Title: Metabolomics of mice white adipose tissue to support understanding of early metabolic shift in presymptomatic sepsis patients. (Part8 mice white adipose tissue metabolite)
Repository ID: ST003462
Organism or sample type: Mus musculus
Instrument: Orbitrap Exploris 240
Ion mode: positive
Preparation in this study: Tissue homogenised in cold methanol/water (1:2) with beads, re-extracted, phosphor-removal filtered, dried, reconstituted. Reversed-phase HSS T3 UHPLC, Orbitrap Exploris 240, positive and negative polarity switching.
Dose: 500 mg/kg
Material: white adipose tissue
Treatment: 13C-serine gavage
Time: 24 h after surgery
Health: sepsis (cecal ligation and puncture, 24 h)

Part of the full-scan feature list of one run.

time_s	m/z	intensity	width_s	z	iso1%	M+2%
573	269.209	3.3e5	5	-	-	-
573	616.462	3.2e5	5	-	-	-
573	572.436	2.7e5	3	-	-	-
573	361.222	2.4e5	4	-	-	-
573	387.214	1.1e5	203	-	-	-
573	526.431	9.3e4	7	-	-	-
573	446.774	8.3e4	7	-	-	-
573	548.452	7.8e4	11	-	-	-
573	329.160	8.4e5	4	1	19	-
573	528.411	3.5e5	4	-	-	-
573	264.253	2.7e5	3	-	-	-
573	280.225	2.4e5	6	-	-	-
573	434.276	1.1e5	6	-	-	-
573	298.310	1.0e5	5	-	-	-
573	500.819	9.9e4	9	-	-	-
573	143.070	9.2e4	9	-	-	-
574	484.384	4.2e5	4	-	-	-
574	579.928	1.1e5	7	-	-	-
574	285.298	9.1e4	8	-	-	-
574	244.227	7.9e4	6	-	-	-
574	579.360	7.7e4	6	-	-	-
574	440.358	5.6e5	4	-	-	-
574	494.324	4.1e5	3	-	-	-
574	408.253	1.8e5	7	-	-	-
574	287.149	9.3e4	10	-	-	-
575	396.332	6.8e5	4	1	24	-
575	680.425	6.6e5	4	1	37	-
575	284.331	6.1e5	7	1	21	-
575	308.279	5.9e5	4	-	-	-
575	600.468	5.8e5	4	1	30	-
575	335.279	5.4e5	4	-	-	-
575	352.306	5.3e5	4	-	-	-
575	491.308	1.2e5	19	-	-	-
575	313.236	9.6e4	3	-	-	-
575	183.174	7.7e4	7	-	-	-
576	513.321	9.9e4	6	-	-	-
576	244.191	8.2e4	5	-	-	-
576	330.337	5.7e5	4	-	-	-
576	936.568	5.0e5	9	1	54	29
576	468.787	1.2e5	3	2	88	-
577	892.542	7.5e5	9	1	58	17
577	724.451	4.2e5	4	1	38	-
577	250.178	2.2e5	17	-	-	-
577	298.274	1.7e5	6	-	-	-
577	235.206	1.1e5	3	-	-	-
577	376.297	1.1e5	207	-	-	-
577	280.264	1.1e5	5	-	-	-
578	433.274	3.9e5	9	2	53	-
578	341.172	2.4e5	3	-	-	-
578	644.495	1.9e5	4	-	-	-
578	320.243	1.6e5	9	-	-	-
578	452.280	2.1e5	10	-	-	-
578	579.426	1.9e5	12	-	-	-
578	241.216	1.7e5	9	-	-	-
578	762.469	1.4e5	9	-	-	-
578	296.899	8.7e4	5	-	-	-
578	225.148	8.6e4	9	-	-	-
579	768.478	2.2e5	3	-	-	-
579	355.285	2.0e5	4	-	-	-
579	593.944	2.0e5	18	-	-	-
579	298.347	1.3e5	4	-	-	-
579	688.521	1.1e5	3	-	-	-
579	392.287	1.0e5	7	-	-	-
579	694.497	9.3e4	7	-	-	-
579	294.920	9.0e4	3	-	-	-
579	243.195	7.8e4	5	-	-	-
579	89.071	7.4e4	5	-	-	-
580	405.285	8.8e5	5	1	24	-
580	395.277	2.3e5	3	-	-	-
580	387.274	2.0e5	5	-	-	-
580	443.241	1.1e5	3	-	-	-
580	313.329	1.0e5	14	-	-	-
580	375.290	4.8e5	5	2	32	-
580	121.101	1.2e5	32	-	-	-
580	390.321	8.9e4	3	-	-	-
580	295.225	8.3e4	5	-	-	-
580	149.961	8.0e4	7	-	-	-
581	231.159	7.6e5	5	-	-	-
581	325.178	2.4e5	7	-	-	-
581	139.112	2.3e5	5	-	-	-
581	227.164	2.1e5	7	-	-	-
581	199.133	1.9e5	4	-	-	-
581	332.279	1.3e5	6	-	-	-
581	834.601	1.1e5	28	-	-	-
581	319.267	1.0e5	5	-	-	-
581	786.600	8.0e4	24	-	-	-
581	528.768	7.9e4	18	-	-	-
582	397.304	4.2e5	5	2	49	-
582	593.442	2.5e5	20	-	-	-
582	557.414	1.7e5	11	-	-	-
582	301.216	1.4e5	3	-	-	-
582	115.039	1.4e5	7	-	-	-
582	441.330	1.7e5	4	-	-	-
582	419.818	1.5e5	3	-	-	-
582	127.112	7.9e4	4	-	-	-
582	213.160	7.7e4	42	-	-	-
582	350.947	7.5e4	8	-	-	-
583	782.570	1.4e5	4	-	-	-
583	649.303	8.6e4	11	-	-	-
584	628.384	7.4e5	9	1	39	-
584	584.358	5.5e5	9	1	38	-
584	177.112	1.6e5	5	-	-	-
584	557.915	1.4e5	11	-	-	-
584	318.264	5.4e5	8	-	-	-
584	372.347	4.4e5	4	-	-	-
584	496.306	2.5e5	9	-	-	-
584	394.329	2.3e5	3	-	-	-
584	71.049	1.5e5	3	-	-	-
584	267.231	1.1e5	13	-	-	-
584	513.322	9.0e4	7	-	-	-
584	300.290	7.8e4	18	-	-	-
585	391.314	4.0e5	4	-	-	-
585	540.332	3.9e5	9	1	34	-
585	465.292	2.3e5	3	-	-	-
585	409.325	1.5e5	3	-	-	-
585	427.336	1.4e5	3	-	-	-
585	535.335	1.2e5	10	-	-	-
585	361.222	8.3e4	10	-	-	-
586	472.780	8.9e4	29	-	-	-
586	291.195	8.5e4	15	-	-	-
586	302.305	7.1e4	5	-	-	-
586	343.295	2.0e5	10	-	-	-
586	115.038	1.2e5	5	-	-	-
586	287.149	1.0e5	11	-	-	-
586	129.052	9.6e4	130	-	-	-
588	267.194	1.5e5	6	-	-	-
588	535.400	1.4e5	10	-	-	-
588	236.072	1.2e5	183	-	-	-
588	564.359	8.3e4	6	-	-	-
588	397.292	7.8e4	3	-	-	-
588	482.405	7.4e4	8	-	-	-
588	239.200	7.1e4	10	-	-	-
588	115.039	1.5e5	5	-	-	-
588	441.298	8.8e4	9	-	-	-
588	183.174	7.8e4	8	-	-	-
588	99.080	7.6e4	34	-	-	-
589	227.201	2.6e5	5	-	-	-
589	406.120	2.2e5	4	-	-	-
589	244.227	9.7e4	9	-	-	-
589	469.295	8.0e4	5	-	-	-
590	571.931	1.7e5	22	-	-	-
590	209.190	1.6e5	7	-	-	-
590	535.902	7.4e4	8	-	-	-
590	249.206	7.2e4	9	-	-	-
590	125.032	7.1e4	15	-	-	-
591	299.222	1.3e5	3	-	-	-
591	339.214	1.2e5	3	-	-	-
591	240.232	9.1e4	5	-	-	-
592	214.217	2.8e5	4	-	-	-
592	383.141	2.4e5	4	-	-	-
592	782.571	9.0e4	5	-	-	-
592	507.794	8.0e4	11	-	-	-
592	193.122	7.6e4	13	-	-	-
592	284.267	7.5e4	3	-	-	-
592	285.298	7.4e4	9	-	-	-
592	131.070	7.3e4	9	-	-	-
593	301.238	1.6e5	3	-	-	-
593	481.817	7.4e4	9	-	-	-
594	494.324	1.9e5	5	-	-	-
594	233.190	8.3e4	9	-	-	-
594	415.211	7.7e4	9	-	-	-
594	109.065	7.7e4	13	-	-	-
594	343.332	6.5e5	4	1	21	-
594	513.387	1.2e5	9	-	-	-
594	309.240	8.5e4	9	-	-	-
595	289.237	2.0e5	5	-	-	-
595	311.219	1.6e5	7	-	-	-
595	355.246	7.8e4	3	-	-	-
595	281.912	7.2e4	11	-	-	-
595	213.185	7.1e4	13	-	-	-
596	244.227	7.5e4	30	-	-	-
596	513.322	8.1e4	5	-	-	-
596	495.224	7.8e4	33	-	-	-
596	535.335	7.6e4	5	-	-	-
596	256.300	7.5e4	6	-	-	-
597	285.242	3.1e5	9	-	-	-
597	412.378	2.9e5	4	-	-	-
597	571.429	2.5e5	18	-	-	-
597	127.112	1.7e5	7	-	-	-
597	243.195	1.5e5	8	-	-	-
597	614.448	1.0e5	3	-	-	-
597	548.452	8.3e4	49	-	-	-
598	329.211	2.0e5	4	-	-	-
598	276.290	1.7e5	3	-	-	-
598	356.352	1.6e5	4	-	-	-
598	97.101	8.4e4	7	-	-	-
598	570.421	1.4e5	3	-	-	-
598	615.455	1.1e5	14	-	-	-
598	258.214	1.1e5	86	-	-	-
598	237.221	9.6e4	13	-	-	-
598	694.496	9.1e4	17	-	-	-
598	512.416	7.8e4	30	-	-	-
599	371.101	6.0e5	4	1	22	20
599	223.064	3.0e5	5	-	-	-
599	167.055	2.6e5	3	-	-	-
599	526.395	1.3e5	3	-	-	-
599	446.801	8.9e4	22	-	-	-
599	532.710	7.8e4	18	-	-	-
599	469.296	7.2e4	5	-	-	-
600	480.157	4.8e5	4	1	46	25
600	445.120	4.2e5	4	1	43	-
600	297.082	4.0e5	4	-	-	-
600	438.343	1.2e5	3	-	-	-
600	144.983	7.4e4	17	-	-	-
600	482.369	1.2e5	3	-	-	-
600	549.918	1.1e5	21	-	-	-
600	579.361	1.1e5	38	-	-	-
600	255.158	7.5e4	48	-	-	-
600	89.964	7.5e4	11	-	-	-
600	249.206	7.3e4	7	-	-	-
601	491.374	1.2e5	9	-	-	-
601	782.570	9.2e4	11	-	-	-
601	528.768	8.9e4	51	-	-	-
601	337.272	8.0e4	34	-	-	-
601	315.134	7.9e4	59	-	-	-
601	103.050	7.6e4	17	-	-	-
601	296.899	7.6e4	5	-	-	-
601	172.170	7.4e4	14	-	-	-
601	319.284	7.3e4	18	-	-	-
602	200.128	1.1e5	86	-	-	-
602	206.089	9.7e4	77	-	-	-
602	261.242	9.5e4	5	-	-	-
602	649.303	8.7e4	26	-	-	-
602	285.298	8.7e4	9	-	-	-
602	174.962	8.7e4	32	-	-	-
602	542.322	7.1e5	4	-	-	-
602	566.322	2.6e5	4	-	-	-
602	367.251	1.8e5	4	-	-	-
602	89.085	8.0e4	38	-	-	-
602	197.117	8.0e4	14	-	-	-
603	294.240	2.9e5	4	-	-	-
603	358.241	1.4e5	7	-	-	-
603	400.342	1.3e5	4	-	-	-
603	359.243	9.8e4	47	-	-	-
603	348.274	9.1e4	8	-	-	-
603	285.206	7.2e4	15	-	-	-
604	353.230	3.4e5	9	-	-	-
604	502.293	2.3e5	4	-	-	-
604	482.405	1.1e5	10	-	-	-
604	478.292	1.8e5	3	-	-	-
604	398.232	1.3e5	3	-	-	-
604	535.335	8.8e4	9	-	-	-
605	549.416	2.4e5	16	-	-	-
605	193.143	8.0e4	40	-	-	-
605	127.075	7.7e4	11	-	-	-
605	168.102	7.3e4	6	-	-	-
606	121.101	8.0e4	14	-	-	-
606	281.912	7.9e4	43	-	-	-
606	526.432	7.2e4	7	-	-	-
607	557.348	9.5e4	32	-	-	-
607	309.241	1.1e5	36	-	-	-
607	163.075	7.0e4	4	-	-	-
608	565.855	9.0e4	33	-	-	-
608	253.180	8.5e4	78	-	-	-
608	239.200	8.0e4	5	-	-	-
609	360.363	1.8e5	5	-	-	-
609	207.159	7.6e4	4	-	-	-
609	250.214	1.7e5	4	-	-	-
610	144.983	1.0e5	20	-	-	-
610	158.962	7.5e4	5	-	-	-
611	299.258	8.3e5	9	1	20	-
611	321.240	1.3e5	12	-	-	-
611	521.829	8.7e4	20	-	-	-
612	313.274	5.1e5	10	1	18	-
612	369.384	7.0e4	12	-	-	-
613	481.817	8.7e4	14	-	-	-
613	103.075	7.5e4	14	-	-	-
613	149.961	9.4e4	41	-	-	-
614	387.322	1.3e5	4	-	-	-
614	593.443	8.5e4	9	-	-	-
614	380.337	7.4e4	36	-	-	-
615	318.264	7.8e4	5	-	-	-
615	585.241	7.7e4	15	-	-	-
615	637.469	7.5e4	5	-	-	-
615	319.284	7.1e4	13	-	-	-
615	115.039	1.4e5	17	-	-	-
615	498.400	9.8e4	3	-	-	-
616	261.242	5.6e5	5	1	18	-
616	320.316	1.9e5	4	-	-	-
616	303.289	1.6e5	5	-	-	-
616	183.174	1.0e5	41	-	-	-
616	383.246	9.0e4	4	-	-	-
616	615.455	8.6e4	13	-	-	-
616	427.210	8.4e4	3	-	-	-
616	556.442	7.4e4	5	-	-	-
617	568.340	2.9e5	5	1	39	-
617	311.295	1.4e5	9	-	-	-
617	454.373	9.4e4	3	-	-	-
617	363.172	8.2e5	4	1	24	-
617	385.154	4.1e5	4	-	-	-
617	326.269	3.2e5	9	-	-	-
617	305.269	1.8e5	5	-	-	-
617	394.214	1.3e5	3	-	-	-
617	401.128	8.8e4	3	-	-	-
617	587.868	8.7e4	14	-	-	-
617	135.117	8.6e4	56	-	-	-
617	265.253	8.5e4	5	-	-	-
617	267.231	8.3e4	23	-	-	-
617	352.246	8.1e4	3	-	-	-
618	283.263	3.8e5	84	1	19	-
618	527.905	1.2e5	19	-	-	-
618	521.326	1.1e5	13	-	-	-
618	281.210	8.6e4	5	-	-	-
618	197.154	8.5e4	85	-	-	-
618	135.080	8.1e4	5	-	-	-
618	154.123	7.9e4	7	-	-	-
618	187.133	7.9e4	32	-	-	-
618	131.070	7.1e4	22	-	-	-
619	325.235	3.3e5	5	-	-	-
619	111.080	9.8e4	37	-	-	-
619	84.044	8.7e4	47	-	-	-
619	446.802	8.3e4	23	-	-	-
619	507.793	7.9e4	26	-	-	-
619	399.272	1.1e5	6	-	-	-
619	303.253	1.0e5	5	-	-	-
619	207.174	7.4e4	10	-	-	-
620	834.601	9.6e4	45	-	-	-
620	345.257	8.9e4	3	-	-	-
620	590.427	8.3e4	5	-	-	-
620	125.032	8.2e4	11	-	-	-
620	300.290	7.8e4	13	-	-	-
620	98.079	7.8e4	36	-	-	-
620	415.211	7.1e4	12	-	-	-
621	544.340	7.9e5	5	1	27	-
621	213.160	7.3e4	17	-	-	-
621	289.274	7.2e4	6	-	-	-
621	370.295	5.6e5	9	1	23	-
621	546.401	8.1e4	5	-	-	-
621	495.224	7.5e4	35	-	-	-
622	527.403	1.8e5	15	-	-	-
622	293.247	1.2e5	6	-	-	-
622	467.875	8.0e4	31	-	-	-
622	472.780	7.8e4	18	-	-	-
622	481.817	7.1e4	6	-	-	-
622	177.956	7.1e4	18	-	-	-
622	190.988	7.2e4	7	-	-	-
622	624.237	7.2e4	21	-	-	-
622	318.264	7.1e4	7	-	-	-
623	458.348	1.6e5	9	-	-	-
623	502.374	1.0e5	8	-	-	-
623	141.001	7.6e4	5	-	-	-
624	127.112	1.2e5	21	-	-	-
624	518.813	7.1e4	10	-	-	-
624	414.321	2.7e5	9	-	-	-
624	570.356	1.4e5	5	-	-	-
624	99.080	8.4e4	15	-	-	-
624	139.075	8.2e4	28	-	-	-
625	463.342	9.1e4	8	-	-	-
625	587.868	8.7e4	7	-	-	-
626	521.829	7.5e4	31	-	-	-
627	505.390	1.4e5	23	-	-	-
627	355.070	8.7e4	4	-	-	-
628	371.101	7.9e5	5	1	31	15
628	364.342	6.1e5	5	1	23	-
628	471.236	5.8e5	5	1	25	-
628	444.299	4.1e5	5	-	-	-
628	449.254	3.6e5	5	1	30	-
628	347.316	1.9e5	5	-	-	-
628	441.330	8.8e4	8	-	-	-
628	265.253	8.4e4	11	-	-	-
628	230.183	8.0e4	13	-	-	-
628	522.753	7.2e4	7	-	-	-
628	487.210	2.5e5	5	-	-	-
628	403.127	1.8e5	4	-	-	-
628	115.039	1.4e5	16	-	-	-
628	144.066	8.0e4	62	-	-	-
628	174.962	7.9e4	13	-	-	-
628	469.295	7.1e4	14	-	-	-
629	776.574	1.1e5	8	-	-	-
629	129.048	7.1e4	4	-	-	-
630	228.232	4.4e5	9	1	20	-
632	579.362	9.3e4	3	-	-	-
632	285.298	8.0e4	43	-	-	-
632	314.269	1.7e5	5	-	-	-
632	689.525	9.4e4	7	-	-	-
632	760.463	8.0e4	6	-	-	-
633	505.891	7.9e4	16	-	-	-
634	144.983	7.7e4	20	-	-	-
634	397.272	7.5e4	4	-	-	-
634	279.232	1.6e5	7	-	-	-
634	645.498	1.1e5	11	-	-	-
634	183.138	9.1e4	61	-	-	-
634	327.253	8.1e4	3	-	-	-
634	257.247	7.6e4	28	-	-	-
635	88.022	8.1e4	20	-	-	-
635	213.185	7.6e4	40	-	-	-
636	564.359	9.0e4	21	-	-	-
636	70.065	8.7e4	93	-	-	-
636	402.358	7.1e4	5	-	-	-
636	408.368	7.8e5	4	1	22	-
636	379.238	4.9e5	4	1	24	-
636	515.262	4.4e5	4	1	24	-
636	493.280	3.7e5	5	1	24	-
636	250.086	3.2e5	5	-	-	-
636	496.340	1.9e5	5	-	-	-
636	362.212	1.9e5	4	-	-	-
636	531.236	1.6e5	4	-	-	-
636	391.342	1.6e5	5	-	-	-
636	384.193	1.1e5	5	-	-	-
636	413.324	1.1e5	3	-	-	-
